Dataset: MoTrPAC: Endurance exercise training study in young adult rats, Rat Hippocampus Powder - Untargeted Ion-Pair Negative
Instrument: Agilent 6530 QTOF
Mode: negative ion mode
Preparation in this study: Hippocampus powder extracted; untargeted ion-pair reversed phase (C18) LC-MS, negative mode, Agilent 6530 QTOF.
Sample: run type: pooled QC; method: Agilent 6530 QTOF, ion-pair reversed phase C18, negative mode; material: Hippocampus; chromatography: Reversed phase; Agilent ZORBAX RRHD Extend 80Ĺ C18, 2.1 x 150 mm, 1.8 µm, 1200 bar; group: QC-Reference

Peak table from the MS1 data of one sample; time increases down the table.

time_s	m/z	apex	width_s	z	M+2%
153	614.922	1.3e3	13	-	-
153	838.953	1.1e3	9	-	-
153	614.983	9.9e2	14	-	-
153	674.937	8.4e2	9	-	-
153	730.929	7.9e2	8	-	-
154	558.967	1.7e3	21	-	-
154	632.956	1.2e3	16	-	-
154	732.933	1.2e3	17	1	92
154	690.921	1.2e3	13	-	-
154	692.920	1.1e3	14	1	60
154	772.915	8.5e2	5	-	-
154	710.877	8.3e2	7	-	-
154	878.878	8.3e2	13	-	-
154	874.906	7.5e2	7	-	-
154	596.948	7.3e2	6	-	-
155	620.999	2.4e3	10	-	-
155	463.012	2.4e3	15	-	-
155	638.974	2.3e3	21	1	51
155	474.968	1.6e3	19	-	-
155	680.961	9.8e2	9	-	-
155	738.952	9.3e2	12	-	-
155	718.888	9.2e2	11	-	-
155	722.966	9.0e2	16	-	-
155	662.988	8.9e2	11	-	-
155	757.959	8.7e2	7	-	-
156	598.955	1.7e3	18	-	-
156	574.951	1.7e3	17	-	-
156	580.986	1.5e3	16	-	-
156	381.009	1.5e3	11	-	-
156	545.014	1.4e3	18	-	-
156	592.939	1.3e3	11	-	-
156	532.919	1.2e3	16	-	-
156	796.958	1.2e3	15	-	-
156	650.925	1.1e3	19	-	-
156	593.952	1.1e3	12	-	-
156	898.929	8.0e2	8	-	-
156	814.932	8.0e2	13	-	-
156	740.940	7.7e2	15	-	-
156	600.956	7.2e2	17	-	-
157	538.999	2.3e3	17	-	-
157	703.008	1.4e3	14	-	-
157	456.994	1.3e3	24	-	-
157	652.924	8.1e2	8	-	-
157	751.942	7.7e2	7	-	-
158	480.985	1.6e3	24	-	-
158	720.978	1.5e3	15	-	-
158	576.939	1.1e3	21	-	-
158	644.990	9.7e2	17	-	-
158	636.972	9.1e2	9	-	-
158	299.007	9.0e2	28	-	-
158	678.956	8.0e2	7	-	-
159	632.889	8.8e2	13	-	-
159	714.886	8.5e2	12	-	-
159	552.882	7.6e2	12	-	-
160	374.992	1.1e3	20	-	-
160	550.886	9.9e2	8	-	-
160	534.919	8.0e2	24	-	-
160	564.983	7.9e2	7	-	-
160	675.949	7.4e2	14	-	-
161	498.982	1.1e3	19	-	-
162	720.969	9.5e2	11	-	-
164	514.953	1.1e3	9	-	-
164	392.965	8.8e2	31	-	-
165	674.943	7.3e2	6	-	-
166	981.999	1.5e3	8	-	-
167	532.924	1.0e3	18	-	-
168	159.939	7.4e2	11	-	-
169	574.943	7.7e2	21	-	-
172	580.932	8.8e2	18	-	-
174	662.986	7.9e2	5	-	-
180	586.999	9.3e2	17	-	-
180	1039.931	8.5e2	32	-	-
181	562.986	9.5e2	38	-	-
182	656.945	1.3e3	9	-	-
183	674.889	7.2e2	6	-	-
184	698.931	7.4e2	9	-	-
185	734.917	9.2e2	9	-	-
186	769.912	8.9e2	18	-	-
186	690.912	7.5e2	25	-	-
187	435.965	9.0e2	32	-	-
187	592.940	8.3e2	18	-	-
187	796.958	7.2e2	13	-	-
188	658.939	1.1e3	8	-	-
188	634.883	9.1e2	10	-	-
189	576.944	1.0e3	11	-	-
189	159.941	9.1e2	16	-	-
189	518.947	7.4e2	7	-	-
190	593.952	1.0e3	22	-	-
190	532.931	9.3e2	11	-	-
190	422.997	9.2e2	42	-	-
190	117.929	8.1e2	10	-	-
190	798.936	7.7e2	13	-	-
190	770.910	7.5e2	10	-	-
191	544.040	8.2e2	11	-	-
191	662.985	7.7e2	7	-	-
192	511.951	1.4e3	38	-	-
192	529.923	1.3e3	26	-	-
192	652.922	8.9e2	20	-	-
192	650.923	8.7e2	15	-	-
193	640.966	1.2e3	29	-	-
193	716.917	9.3e2	14	-	-
193	1039.933	7.2e2	11	-	-
194	714.958	1.1e3	14	-	-
194	774.915	9.5e2	16	-	-
195	217.004	1.9e3	31	-	-
195	498.983	1.4e3	36	-	-
195	532.922	1.3e3	14	-	-
195	616.929	1.2e3	4	-	-
195	587.003	8.5e2	12	-	-
195	492.959	8.3e2	17	-	-
195	578.931	8.1e2	14	-	-
195	693.924	8.1e2	12	-	-
196	510.935	1.5e3	6	-	-
196	234.976	1.1e3	29	-	-
196	1080.940	7.8e2	29	-	-
196	596.953	7.4e2	17	-	-
197	374.993	1.1e3	12	-	-
197	700.930	9.0e2	6	-	-
197	600.957	8.2e2	22	-	-
197	698.941	8.1e2	7	-	-
197	894.883	7.7e2	19	-	-
198	692.915	9.9e2	27	-	-
198	705.883	8.7e2	14	-	-
199	534.923	1.2e3	20	-	-
199	381.010	1.1e3	13	-	-
199	680.960	9.6e2	43	-	-
199	823.858	9.0e2	11	-	-
199	738.965	8.3e2	8	-	-
199	610.912	8.0e2	22	-	-
199	554.871	7.3e2	9	-	-
200	580.987	1.3e3	22	-	-
200	159.940	1.1e3	24	-	-
200	696.925	9.1e2	18	-	-
200	716.934	8.3e2	20	-	-
201	614.925	1.8e3	22	-	-
201	576.939	1.1e3	18	-	-
201	658.937	8.9e2	9	-	-
201	965.997	7.3e2	27	-	-
202	141.016	9.7e2	45	-	-
202	734.926	9.5e2	17	-	-
202	674.943	9.3e2	35	-	-
203	574.950	1.1e3	11	-	-
203	687.914	9.6e2	35	-	-
203	586.999	7.8e2	14	-	-
204	611.924	9.2e2	16	-	-
204	592.939	8.2e2	15	-	-
204	774.924	8.0e2	14	-	-
206	650.928	8.1e2	15	-	-
207	622.972	9.6e2	13	-	-
207	656.957	9.0e2	13	-	-
207	709.874	8.0e2	10	-	-
208	516.956	1.3e3	41	-	-
210	558.964	1.2e3	33	-	-
210	982.020	9.3e2	28	-	-
210	740.946	8.9e2	6	-	-
211	102.976	1.5e3	10	-	-
211	510.934	9.5e2	6	-	-
211	632.951	7.8e2	11	-	-
211	593.948	7.2e2	6	-	-
212	658.934	1.1e3	10	-	-
213	598.952	8.2e2	7	-	-
214	480.981	1.3e3	9	-	-
214	605.912	9.6e2	27	-	-
214	614.923	8.1e2	10	-	-
215	425.063	8.3e2	4	-	-
215	443.035	7.6e2	11	-	-
216	117.930	1.0e3	17	-	-
216	267.073	8.9e2	16	-	-
216	535.155	7.5e2	7	-	-
218	194.906	7.3e2	7	-	-
219	366.999	9.0e2	12	-	-
219	114.935	7.8e2	6	-	-
220	183.970	1.7e3	6	-	-
220	1122.030	9.0e2	7	1	-
220	414.127	9.0e2	10	-	-
220	1119.018	8.7e2	4	-	-
220	914.047	8.6e2	7	-	-
220	728.045	8.2e2	10	-	-
220	906.027	8.2e2	7	-	-
220	907.030	7.6e2	8	1	-
221	353.028	1.5e3	8	-	-
221	725.035	9.8e2	6	-	-
221	919.058	8.9e2	5	-	-
221	1097.042	7.8e2	5	-	-
221	540.034	7.5e2	5	-	-
222	678.064	1.1e3	6	-	-
222	132.924	9.1e2	6	-	-
222	1095.033	8.4e2	6	-	-
222	700.046	8.2e2	6	-	-
222	707.063	8.0e2	8	-	-
222	685.078	7.7e2	6	-	-
222	726.040	7.4e2	6	-	-
223	331.046	1.6e3	7	-	-
223	436.108	1.4e3	11	-	-
223	522.063	1.3e3	9	-	-
223	729.041	8.0e2	7	-	-
223	722.030	7.7e2	8	-	-
223	337.063	7.4e2	7	-	-
224	932.017	7.2e2	6	-	-
227	124.007	8.1e2	12	-	-
227	443.033	7.7e2	7	-	-
228	955.971	9.2e2	28	-	-
230	136.893	1.0e3	13	-	-
231	134.895	2.0e3	10	-	-
232	492.941	8.2e2	12	-	-
235	831.861	8.4e2	9	-	-
237	102.976	1.5e3	16	-	-
238	674.943	7.4e2	29	-	-
239	574.949	1.6e3	13	-	-
239	610.913	9.3e2	9	-	-
239	705.891	7.7e2	10	-	-
240	141.017	1.3e3	19	-	-
241	556.971	1.3e3	31	-	-
241	638.972	8.8e2	31	-	-
241	647.896	8.4e2	6	-	-
241	1122.957	7.6e2	15	-	-
241	538.997	7.4e2	14	-	-
242	576.940	8.7e2	18	-	-
242	605.910	8.6e2	13	-	-
242	628.873	7.7e2	13	-	-
242	694.918	7.7e2	18	-	-
243	480.985	1.2e3	24	-	-
243	511.950	1.1e3	18	-	-
243	456.996	1.1e3	8	-	-
244	463.015	1.1e3	12	-	-
244	698.935	8.4e2	11	-	-
244	1080.944	8.1e2	28	-	-
244	747.875	7.4e2	9	-	-
245	658.945	1.3e3	15	-	-
245	498.982	1.1e3	21	-	-
245	299.006	8.0e2	8	-	-
246	687.908	8.9e2	15	-	-
246	612.912	7.8e2	8	-	-
246	631.953	7.5e2	16	-	-
247	474.969	1.3e3	25	-	-
247	463.011	1.2e3	16	-	-
247	291.988	1.0e3	9	-	-
247	656.947	8.4e2	11	-	-
247	596.958	8.2e2	7	-	-
248	574.944	1.1e3	18	-	-
248	705.885	1.1e3	8	-	-
248	608.909	8.6e2	6	-	-
248	492.937	8.1e2	8	-	-
249	1079.941	1.6e3	137	1	-
249	516.956	1.3e3	24	-	-
249	714.956	8.5e2	15	-	-
250	734.918	9.8e2	8	-	-
250	580.983	9.0e2	17	-	-
250	611.926	8.7e2	28	-	-
250	694.911	7.5e2	4	-	-
251	693.929	9.4e2	5	-	-
251	690.915	8.5e2	11	-	-
252	159.940	1.5e3	15	-	-
252	691.913	7.3e2	8	-	-
253	199.851	1.2e3	46	-	-
254	118.925	1.1e3	30	-	-
257	266.947	2.5e3	8	-	-
257	166.013	8.2e2	8	-	-
259	167.021	1.5e3	12	-	-
260	635.938	7.2e2	12	-	-
261	511.953	7.2e2	6	-	-
262	605.909	1.1e3	6	-	-
264	183.016	2.3e3	14	-	-
264	474.966	9.6e2	12	-	-
266	769.909	9.7e2	6	-	-
267	518.950	1.0e3	10	-	-
267	632.962	1.0e3	11	-	-
268	529.924	1.3e3	15	-	-
268	734.921	8.4e2	9	-	-
268	558.954	7.9e2	8	-	-
269	598.959	7.3e2	7	-	-
271	234.976	1.1e3	16	-	-
271	463.011	9.3e2	13	-	-
271	698.926	7.3e2	4	-	-
272	638.972	1.2e3	11	-	-
272	614.917	8.0e2	7	-	-
273	511.952	8.9e2	11	-	-
273	669.944	8.0e2	10	-	-
273	299.005	7.4e2	9	-	-
274	480.985	9.4e2	55	-	-
274	732.935	7.7e2	6	-	-
274	756.944	7.3e2	8	-	-
274	695.933	7.2e2	9	-	-
275	693.928	8.1e2	24	-	-
276	593.952	7.6e2	18	-	-
277	580.026	1.1e3	12	-	-
277	574.956	8.7e2	12	-	-
277	1040.037	7.8e2	63	-	-
277	576.938	7.6e2	22	-	-
277	799.975	7.6e2	7	-	-
278	217.004	1.4e3	45	-	-
278	404.065	1.2e3	7	-	-
278	486.065	1.0e3	12	-	-
278	498.024	9.2e2	12	-	-
278	634.972	8.7e2	8	-	-
278	583.033	8.0e2	7	-	-
278	622.014	7.8e2	5	-	-
279	117.929	8.6e2	19	-	-
280	197.032	1.8e3	12	-	-
280	509.123	1.3e3	7	-	-
280	537.002	1.2e3	7	-	-
280	504.041	1.1e3	13	-	-
280	199.851	9.9e2	34	-	-
280	662.028	9.2e2	11	-	-
280	715.968	7.3e2	9	-	-
281	159.941	1.7e3	14	-	-
281	246.074	8.1e2	8	-	-
281	586.042	7.8e2	7	-	-
281	837.985	7.3e2	6	-	-
281	577.017	7.3e2	5	-	-
282	99.926	1.5e3	33	-	-
282	501.029	9.0e2	9	-	-
282	482.989	7.7e2	9	-	-
283	134.895	7.3e2	7	-	-
286	511.955	9.2e2	14	-	-
291	569.104	1.3e3	13	-	-
291	606.036	1.1e3	18	-	-
291	650.931	9.4e2	9	-	-
292	516.954	9.2e2	24	-	-
292	658.945	8.1e2	16	-	-
293	593.954	8.9e2	21	-	-
294	605.036	2.1e3	16	-	-
294	428.027	1.3e3	14	-	-
294	693.923	1.1e3	12	-	-
295	692.911	9.2e2	18	-	-
295	576.942	7.9e2	9	-	-
295	598.951	7.6e2	12	-	-
296	657.943	9.1e2	9	-	-
296	645.089	8.6e2	17	-	-
298	613.980	7.5e2	8	-	-
299	611.925	1.3e3	39	-	-
299	734.924	7.5e2	9	-	-
300	574.946	1.1e3	10	-	-
300	792.901	8.0e2	11	-	-
300	550.958	7.2e2	8	-	-
301	141.017	1.4e3	9	-	-
302	429.949	1.0e3	65	-	-
302	658.939	7.6e2	10	-	-
303	422.997	9.4e2	6	-	-
304	732.931	7.4e2	8	-	-
305	299.006	7.8e2	16	-	-
307	134.895	1.7e3	8	-	-
307	576.936	1.0e3	24	-	-
307	447.923	7.8e2	27	-	-
307	655.968	7.2e2	28	-	-
308	425.081	1.6e3	10	-	-
309	605.911	1.1e3	53	-	-
309	426.083	9.5e2	7	-	-
310	529.924	1.6e3	26	-	-
310	117.929	7.8e2	12	-	-
311	529.927	1.9e3	12	-	-
311	474.969	1.0e3	32	-	-
311	656.962	7.4e2	15	-	-
312	680.961	1.0e3	9	-	-
313	435.964	9.5e2	26	-	-
313	236.973	8.5e2	8	-	-
315	480.988	9.3e2	17	-	-
315	498.985	8.6e2	17	-	-
316	573.968	1.2e3	26	-	-
316	216.854	9.9e2	19	-	-
316	687.912	8.8e2	63	-	-
317	574.941	7.7e2	21	-	-
317	132.923	7.7e2	7	-	-
317	1038.781	7.5e2	9	-	-
318	1052.945	7.8e2	31	-	-
318	870.883	7.4e2	9	-	-
319	638.970	9.7e2	25	-	-
319	705.883	8.5e2	12	-	-
319	668.938	8.0e2	7	-	-
319	531.913	7.5e2	7	-	-
320	704.909	9.7e2	18	-	-
320	650.922	8.7e2	23	-	-
320	744.918	8.4e2	6	-	-
322	217.003	1.4e3	25	-	-
322	613.919	9.4e2	13	-	-
324	687.918	8.3e2	13	-	-
326	199.851	7.4e2	21	-	-
328	730.202	2.1e3	6	-	-
328	748.124	1.2e3	5	-	-
328	732.915	9.3e2	14	-	-
329	701.113	8.2e2	5	-	-
331	611.923	8.8e2	15	-	-
331	159.940	8.6e2	16	-	-
332	623.883	9.4e2	11	-	-
333	118.925	1.3e3	9	-	-
334	480.982	9.6e2	6	-	-
336	586.936	1.2e3	17	-	-
336	201.958	1.2e3	35	-	-
336	511.954	8.2e2	15	-	-
337	531.981	8.9e2	15	-	-
337	729.893	7.2e2	12	-	-
338	485.033	1.2e3	9	-	-
339	701.112	2.1e3	8	1	-
339	973.299	1.6e3	5	-	-
339	995.283	1.2e3	6	-	-
339	662.926	9.5e2	5	-	-
339	704.118	8.5e2	6	-	-
339	504.934	8.4e2	19	-	-
339	573.962	8.2e2	7	-	-
339	812.204	8.0e2	7	-	-
